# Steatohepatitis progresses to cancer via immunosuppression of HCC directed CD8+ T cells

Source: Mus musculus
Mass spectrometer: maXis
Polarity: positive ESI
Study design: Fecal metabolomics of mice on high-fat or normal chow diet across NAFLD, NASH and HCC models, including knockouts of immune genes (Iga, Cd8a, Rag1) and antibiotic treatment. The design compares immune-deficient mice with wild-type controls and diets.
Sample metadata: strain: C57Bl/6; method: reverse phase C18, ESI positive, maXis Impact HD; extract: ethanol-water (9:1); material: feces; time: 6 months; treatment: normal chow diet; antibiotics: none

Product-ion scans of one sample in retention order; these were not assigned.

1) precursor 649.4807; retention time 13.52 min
86.099 [3]
102.121 [3]
156.991 [4]
174.090 [3]
177.167 [3]
204.113 [4]
232.922 [4]
243.101 [3]
259.151 [3]
275.166 [5]
367.201 [3]
369.372 [3]
372.052 [4]
395.771 [3]
421.249 [3]
425.280 [3]
456.299 [3]
468.350 [4]
468.405 [3]
480.968 [3]
485.362 [27]
486.359 [8]
494.965 [4]
512.947 [3]
590.703 [4]
628.787 [5]
628.847 [3]
629.439 [3]
632.513 [3]
646.442 [3]
646.496 [3]
646.939 [3]
647.425 [5]
647.550 [4]
647.587 [7]
649.484 [100]

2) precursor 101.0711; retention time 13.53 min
98.009 [4]
101.071 [100]

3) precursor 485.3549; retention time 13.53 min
104.988 [5]
115.077 [2]
119.007 [25]
120.013 [2]
137.015 [3]
162.914 [4]
240.870 [2]
241.745 [2]
263.093 [4]
411.329 [5]
412.327 [1]
423.076 [3]
430.384 [3]
437.344 [3]
469.193 [2]
469.441 [2]
482.365 [1]
483.227 [2]
483.380 [4]
483.470 [2]
485.359 [100]

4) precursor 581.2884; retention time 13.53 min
132.040 [3]
142.941 [7]
164.919 [8]
165.089 [7]
167.176 [4]
171.990 [3]
186.062 [7]
191.999 [4]
202.119 [4]
202.893 [3]
203.018 [3]
214.027 [3]
240.877 [3]
252.263 [3]
254.279 [4]
279.214 [3]
282.313 [5]
299.312 [3]
341.352 [4]
350.348 [3]
441.280 [4]
452.311 [6]
452.359 [100]
453.370 [24]
454.369 [6]
492.555 [12]
497.302 [7]
506.316 [3]
510.565 [7]
562.512 [4]
578.470 [8]
579.290 [3]
579.382 [4]
579.410 [3]
579.476 [8]
581.281 [12]

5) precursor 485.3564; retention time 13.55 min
83.060 [3]
104.993 [2]
115.074 [2]
119.005 [25]
165.091 [2]
208.909 [3]
215.125 [1]
260.093 [1]
266.248 [1]
313.273 [2]
315.259 [1]
389.338 [2]
411.315 [3]
423.001 [2]
439.425 [1]
454.396 [2]
466.799 [2]
468.422 [1]
483.339 [3]
483.375 [2]
483.465 [2]
485.356 [100]

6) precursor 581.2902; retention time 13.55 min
144.055 [4]
151.120 [4]
164.919 [12]
165.089 [4]
171.993 [4]
173.988 [5]
179.148 [4]
186.001 [4]
189.998 [4]
190.903 [4]
191.105 [4]
221.976 [6]
255.233 [4]
282.316 [9]
299.203 [6]
303.225 [4]
325.326 [5]
396.364 [5]
422.231 [4]
450.335 [4]
452.188 [4]
452.279 [4]
452.360 [100]
453.364 [48]
470.387 [4]
493.547 [4]
506.540 [4]
514.483 [4]
526.797 [6]
565.531 [4]
574.442 [5]
578.463 [9]
579.356 [4]
579.417 [7]
579.492 [8]
581.292 [21]

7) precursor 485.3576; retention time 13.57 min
104.994 [4]
119.007 [11]
120.014 [2]
127.057 [2]
137.020 [2]
171.029 [1]
216.914 [1]
276.246 [1]
302.118 [2]
345.951 [2]
353.274 [2]
370.181 [1]
384.339 [1]
386.245 [1]
411.317 [4]
411.860 [1]
425.325 [2]
451.517 [2]
468.422 [1]
482.364 [1]
483.273 [2]
483.540 [1]
485.356 [100]

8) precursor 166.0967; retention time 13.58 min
108.065 [11]
123.077 [7]
124.088 [32]
125.069 [9]
126.106 [8]
166.094 [100]

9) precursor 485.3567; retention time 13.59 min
104.980 [5]
119.007 [3]
154.049 [5]
161.122 [4]
214.967 [3]
215.014 [3]
255.223 [5]
317.008 [4]
364.010 [4]
411.287 [3]
429.335 [4]
430.367 [3]
437.393 [3]
461.954 [4]
468.392 [7]
468.423 [11]
483.236 [3]
483.267 [9]
485.359 [100]

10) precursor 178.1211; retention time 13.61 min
136.090 [100]
153.938 [73]

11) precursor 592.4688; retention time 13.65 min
90.981 [3]
164.922 [6]
175.032 [3]
188.104 [4]
202.123 [10]
217.138 [6]
260.009 [3]
264.269 [4]
280.295 [3]
282.322 [5]
284.122 [3]
293.094 [3]
308.132 [3]
309.165 [4]
309.332 [3]
313.278 [4]
323.268 [3]
392.222 [5]
509.277 [3]
511.289 [8]
529.301 [3]
532.408 [3]
548.400 [6]
564.432 [8]
574.415 [6]
576.438 [17]
576.505 [3]
577.446 [5]
578.450 [4]
589.288 [3]
589.401 [4]
589.469 [4]
590.395 [8]
590.422 [7]
590.474 [74]
592.470 [100]

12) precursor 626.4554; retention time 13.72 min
81.072 [4]
159.065 [4]
162.090 [4]
165.095 [4]
173.082 [7]
186.095 [6]
188.109 [5]
191.104 [14]
201.111 [59]
202.112 [5]
203.125 [5]
203.185 [4]
216.136 [100]
217.141 [21]
218.153 [6]
222.875 [4]
243.149 [7]
297.079 [4]
353.227 [4]
366.202 [5]
368.214 [5]
409.307 [11]
410.310 [7]
438.795 [4]
449.235 [4]
531.397 [4]
560.493 [5]
566.322 [4]
576.439 [4]
582.296 [4]
610.424 [8]
623.468 [5]
623.519 [5]
624.457 [5]
624.955 [4]
626.456 [31]

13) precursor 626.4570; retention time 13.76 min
90.980 [7]
174.089 [7]
177.165 [8]
186.087 [7]
187.109 [8]
189.152 [7]
201.114 [57]
202.120 [11]
203.105 [7]
210.072 [9]
216.137 [100]
217.142 [34]
226.954 [14]
230.148 [10]
242.170 [8]
250.123 [10]
296.158 [9]
310.137 [16]
320.225 [8]
335.291 [7]
348.251 [7]
355.274 [8]
371.116 [8]
375.081 [8]
406.237 [12]
409.305 [39]
410.310 [10]
456.018 [7]
489.322 [7]
560.490 [22]
560.535 [9]
561.502 [26]
562.424 [8]
586.426 [9]
623.931 [9]
626.448 [43]

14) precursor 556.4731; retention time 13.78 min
119.005 [4]
142.921 [3]
166.999 [4]
180.108 [5]
183.114 [3]
221.070 [4]
294.242 [5]
301.311 [3]
302.971 [3]
308.996 [6]
323.261 [5]
326.275 [4]
336.297 [5]
349.273 [5]
358.315 [4]
373.261 [5]
382.185 [3]
382.407 [6]
412.347 [9]
442.377 [3]
461.368 [5]
468.378 [3]
495.287 [4]
498.153 [6]
510.473 [6]
512.286 [3]
513.318 [3]
538.462 [14]
538.526 [11]
539.464 [7]
539.504 [3]
540.475 [8]
541.537 [7]
546.648 [3]
554.322 [5]
556.473 [100]

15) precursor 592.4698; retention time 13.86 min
103.903 [2]
173.082 [2]
188.102 [2]
189.116 [2]
201.116 [2]
202.120 [9]
203.123 [2]
216.136 [2]
217.144 [5]
218.146 [3]
238.125 [2]
241.092 [1]
242.117 [1]
258.152 [1]
267.090 [2]
282.109 [2]
294.113 [2]
294.150 [1]
310.150 [1]
329.794 [1]
464.521 [2]
536.409 [1]
548.411 [9]
549.417 [3]
562.417 [3]
563.425 [3]
564.487 [2]
565.443 [2]
576.355 [2]
576.440 [22]
577.447 [12]
578.439 [3]
589.398 [2]
589.559 [3]
590.476 [15]
592.473 [100]

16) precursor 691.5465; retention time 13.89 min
172.078 [1]
190.900 [1]
227.057 [1]
304.093 [1]
317.006 [1]
334.113 [1]
343.260 [1]
353.273 [1]
361.267 [2]
412.230 [1]
430.385 [1]
459.281 [1]
475.820 [1]
499.327 [1]
499.382 [2]
549.478 [1]
554.598 [1]
561.177 [1]
604.526 [1]
606.473 [1]
621.434 [1]
633.478 [1]
636.516 [1]
646.960 [1]
648.966 [1]
652.213 [2]
671.536 [1]
681.495 [2]
687.236 [1]
687.593 [1]
688.569 [3]
688.976 [1]
689.482 [1]
689.507 [2]
689.558 [2]
691.549 [100]

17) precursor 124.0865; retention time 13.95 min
83.061 [1]
124.086 [100]

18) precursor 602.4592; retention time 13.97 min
278.118 [5]
280.129 [4]
292.130 [5]
293.138 [4]
294.132 [4]
295.153 [4]
304.129 [6]
309.171 [6]
321.133 [9]
322.141 [8]
323.140 [6]
326.172 [4]
335.147 [5]
336.151 [10]
338.183 [5]
348.168 [5]
357.281 [6]
404.228 [7]
429.272 [6]
445.913 [5]
474.296 [9]
513.350 [5]
514.332 [4]
516.353 [10]
545.379 [6]
554.404 [5]
559.421 [4]
567.707 [7]
569.492 [7]
572.416 [7]
574.466 [5]
587.434 [5]
599.553 [5]
600.452 [8]
600.535 [4]
602.458 [100]

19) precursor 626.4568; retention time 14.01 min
115.091 [7]
162.904 [6]
191.058 [4]
202.118 [15]
206.142 [7]
249.167 [6]
278.131 [4]
282.237 [5]
294.151 [5]
295.159 [4]
297.084 [6]
319.126 [4]
321.247 [4]
322.189 [4]
325.258 [4]
338.171 [8]
344.022 [6]
350.186 [5]
353.180 [5]
355.069 [8]
355.204 [6]
357.271 [5]
366.208 [8]
375.228 [5]
377.225 [4]
384.331 [4]
481.061 [4]
489.353 [4]
506.152 [6]
529.356 [6]
541.329 [4]
543.360 [5]
560.506 [10]
582.392 [4]
583.419 [5]
626.454 [100]

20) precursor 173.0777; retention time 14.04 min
126.129 [11]
130.058 [9]
131.064 [8]
173.077 [100]

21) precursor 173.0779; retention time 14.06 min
116.969 [10]
133.926 [10]
151.931 [11]
173.076 [100]

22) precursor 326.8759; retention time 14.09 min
90.978 [67]
116.971 [10]
158.963 [100]
166.101 [12]
173.076 [11]
177.020 [14]
190.906 [15]
191.871 [10]
204.055 [17]
233.904 [8]
234.881 [10]
235.896 [11]
238.881 [11]
242.107 [13]
247.915 [16]
251.903 [10]
252.908 [5]
261.892 [44]
264.879 [8]
269.101 [21]
279.905 [10]
281.900 [16]
286.307 [14]
287.165 [8]
325.162 [8]

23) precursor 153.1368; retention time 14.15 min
111.090 [8]
153.136 [100]

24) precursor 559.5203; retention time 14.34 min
90.980 [1]
124.071 [1]
158.960 [4]
204.997 [1]
220.169 [1]
226.945 [2]
236.882 [1]
263.005 [1]
267.987 [2]
285.738 [1]
300.058 [1]
319.230 [1]
322.141 [1]
327.136 [1]
330.839 [2]
359.016 [1]
364.756 [1]
385.348 [1]
401.083 [1]
422.864 [1]
425.142 [1]
425.198 [2]
446.372 [2]
468.823 [1]
493.028 [1]
500.474 [1]
518.974 [1]
540.517 [2]
553.273 [1]
556.393 [1]
556.529 [1]
556.581 [1]
557.283 [2]
557.394 [1]
557.747 [1]
559.518 [100]

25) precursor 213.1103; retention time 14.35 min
130.043 [7]
156.035 [14]
195.137 [6]
213.111 [100]

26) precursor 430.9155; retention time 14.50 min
90.978 [24]
101.056 [13]
123.933 [10]
124.125 [13]
137.130 [5]
149.095 [8]
158.932 [8]
158.962 [15]
165.089 [38]
177.094 [10]
205.120 [10]
219.144 [11]
226.949 [100]
247.169 [7]
252.878 [8]
261.184 [5]
294.872 [10]
294.933 [16]
324.172 [9]
362.018 [9]
365.068 [9]
371.789 [11]
374.710 [5]
428.313 [9]
428.353 [9]
429.283 [5]
429.329 [31]
429.381 [13]

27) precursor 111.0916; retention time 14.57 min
97.010 [6]
111.091 [100]

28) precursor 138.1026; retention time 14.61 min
116.974 [3]
138.102 [100]

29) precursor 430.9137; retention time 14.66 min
86.095 [7]
90.979 [14]
142.998 [9]
143.085 [3]
158.965 [15]
184.881 [4]
194.162 [10]
226.948 [100]
240.093 [5]
240.914 [8]
272.000 [6]
280.916 [5]
291.121 [9]
294.809 [6]
298.807 [6]
302.790 [10]
314.815 [10]
314.869 [3]
330.817 [4]
337.138 [7]
357.188 [5]
362.142 [5]
365.840 [4]
380.796 [5]
386.828 [8]
386.878 [6]
388.214 [5]
388.843 [6]
392.782 [4]
405.846 [5]
428.287 [7]
428.335 [13]

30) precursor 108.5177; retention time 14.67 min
97.009 [94]
106.015 [100]

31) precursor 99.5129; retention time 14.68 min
74.940 [4]
77.952 [3]
78.000 [5]
82.026 [7]
88.006 [14]
89.005 [12]
90.082 [5]
97.011 [100]
98.007 [36]

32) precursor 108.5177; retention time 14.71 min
77.999 [18]
83.002 [7]
84.947 [13]
85.010 [10]
86.009 [24]
86.954 [11]
87.004 [66]
88.009 [25]
96.012 [100]
96.983 [9]
97.128 [6]
98.015 [57]
98.951 [9]
100.020 [6]
105.019 [11]
107.015 [9]

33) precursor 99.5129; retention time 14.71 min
79.000 [2]
83.997 [3]
87.005 [23]
88.006 [37]
89.004 [9]
94.085 [3]
96.011 [20]
97.010 [100]
98.008 [17]

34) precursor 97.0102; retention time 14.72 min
86.009 [15]
87.005 [100]
95.010 [13]

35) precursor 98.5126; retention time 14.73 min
77.999 [5]
79.056 [2]
86.006 [5]
87.005 [50]
88.005 [12]
88.024 [2]
90.008 [5]
90.954 [3]
92.948 [2]
95.012 [6]
96.010 [100]
97.009 [25]

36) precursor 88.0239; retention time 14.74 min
74.938 [11]
77.002 [21]
78.000 [100]
78.056 [7]
85.013 [9]
86.007 [75]

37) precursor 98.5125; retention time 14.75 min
77.004 [4]
77.986 [1]
77.999 [7]
80.001 [1]
86.007 [3]
87.005 [100]
88.005 [4]
89.001 [1]
90.949 [2]
95.013 [4]
96.010 [90]
96.118 [1]
96.988 [2]
97.010 [7]

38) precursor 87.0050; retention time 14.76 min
77.001 [24]
87.003 [100]

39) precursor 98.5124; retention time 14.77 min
77.026 [2]
77.999 [9]
86.008 [8]
86.969 [1]
87.006 [98]
87.092 [1]
87.955 [1]
88.007 [2]
90.949 [3]
95.000 [2]
95.011 [3]
96.010 [100]
97.010 [6]

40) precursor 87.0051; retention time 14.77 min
86.007 [100]
86.045 [7]
86.097 [5]
87.008 [6]
